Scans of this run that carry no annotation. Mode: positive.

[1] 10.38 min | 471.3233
W [up to 5%]: [441.5377	121.0996	381.7924]
M [5 to 20%]: [468.4263	469.4189	84.0446	468.3507	370.3288	469.3432	232.1750	398.3405	151.1162	177.1021	466.5430	149.1287	468.2500]
VS [over 50%]: [471.3280]

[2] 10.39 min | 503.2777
W [up to 5%]: [246.1376	359.3525	377.3113	443.3010	415.2376]
M [5 to 20%]: [501.3778	459.2837	475.2814	146.0894	85.0266	458.2768	399.1356	420.8070	353.2224	399.2356	201.1602]
S [20 to 50%]: [457.2820	501.3357]
VS [over 50%]: [503.2757]

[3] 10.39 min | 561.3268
W [up to 5%]: [263.2361	281.2880	286.1238	503.2777	517.3237	525.0856	308.2559	328.7873	501.0066	516.3156	542.5414	286.2522	333.2804	227.2032	320.0082	474.2789	343.2957	518.3359	558.4929	117.0918	162.1237	514.3378]
M [5 to 20%]: [515.3231	144.0993	513.2963	84.0466	282.2757	469.3184	180.1120	282.3074	169.1590	270.2866	559.2944]
S [20 to 50%]: [559.5134]
VS [over 50%]: [561.3239	559.3829]

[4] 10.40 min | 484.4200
W [up to 5%]: [400.3941	457.4052	197.1363	481.5525	427.4070	402.4059	296.2914	481.4231	402.0020	369.3501	424.2182	465.3983	182.1143	214.1264	469.4031	471.3873	481.2300	222.1505	478.1366	398.3769]
M [5 to 20%]: [208.1313	482.3938	209.1375]
VS [over 50%]: [484.4139]

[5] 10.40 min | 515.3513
W [up to 5%]: [437.2885	489.8095	513.3451	513.5010	327.8228	283.1724	429.2310]
M [5 to 20%]: [112.0747	94.0171	513.4612	473.2737	413.3152	290.7905	388.2036	471.2884	284.2488	468.3543	470.3380	512.4294]
VS [over 50%]: [515.3527]

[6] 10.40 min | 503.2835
W [up to 5%]: [486.4008	317.2315]
M [5 to 20%]: [339.2910	501.3370	109.0758	374.0747	500.3558	235.1369	358.3454	500.4748	457.2775	459.9941	500.4208	424.3981	165.0882	313.2725	434.4049	463.4348	459.3029]
VS [over 50%]: [503.2801]

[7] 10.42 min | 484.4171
W [up to 5%]: [299.2373	257.2590	446.0121	482.5631	151.1452	196.1299	426.7635	313.1167	372.3654	482.5221	481.5322	190.1208	328.2487	259.1504	423.0058	198.1374	465.3745]
M [5 to 20%]: [208.1343	482.4416	481.2758	482.3533	286.1836	437.9593]
VS [over 50%]: [484.4169]

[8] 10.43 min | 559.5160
W [up to 5%]: [140.0410	557.3666	473.4238	282.3063	557.5225	556.3891	394.2271	486.4428	233.1653	89.0593	345.3607	400.7292	414.2822	557.4152	175.1460	487.4349	203.1386	258.0136	512.3408	267.2844	310.9822	341.1859	473.2637	261.1685	299.1466	339.2169	516.1780	530.6409	272.2459	349.3102	513.3749	335.3215	512.3073	519.3576]
M [5 to 20%]: [515.3291]
VS [over 50%]: [559.5190]

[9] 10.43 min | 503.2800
M [5 to 20%]: [458.2830	306.0642	473.2075	501.3299	474.0327	361.7985	437.1879	437.2433	127.0373	337.1061	428.3563	501.4493	353.2288	501.4837	501.2834	370.3488	501.3676]
S [20 to 50%]: [457.2770]
VS [over 50%]: [503.2791]

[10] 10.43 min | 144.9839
M [5 to 20%]: [123.9647]
S [20 to 50%]: [144.9817	131.9616]
VS [over 50%]: [121.9651]

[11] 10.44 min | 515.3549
W [up to 5%]: [495.4218	228.2257	339.2158	436.8388	274.2737	389.4150	471.3248	256.2626	409.2465	494.0343]
M [5 to 20%]: [513.3463	513.4572	130.0855	469.3105	513.3905	222.1381	355.2100	473.2829	205.1978	388.9613	283.2619]
VS [over 50%]: [515.3558]

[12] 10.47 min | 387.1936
W [up to 5%]: [334.9060	328.2013	341.1918]
M [5 to 20%]: [385.2558	342.1926	146.0848	317.3024	385.2077	252.9394	332.3397	149.0465	161.9810	316.2864]
VS [over 50%]: [387.1987]

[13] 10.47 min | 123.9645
M [5 to 20%]: [83.0573]
VS [over 50%]: [123.9642]

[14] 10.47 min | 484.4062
M [5 to 20%]: [464.3816]
S [20 to 50%]: [196.1335	344.3399	482.4451	146.0973	121.1027	400.3782	482.5591	401.3922	101.0599	339.0399	144.0867	217.1393	467.3819	148.1202	222.1492	481.3549	482.2685	482.3398	223.1562	404.9699]
VS [over 50%]: [481.2640	208.1282	482.3990]

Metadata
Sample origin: Homo sapiens
Instrument: maXis
Study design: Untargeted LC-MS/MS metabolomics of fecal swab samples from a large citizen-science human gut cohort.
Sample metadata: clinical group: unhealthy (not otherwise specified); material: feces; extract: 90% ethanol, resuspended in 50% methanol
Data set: AmericanGut3K dataset
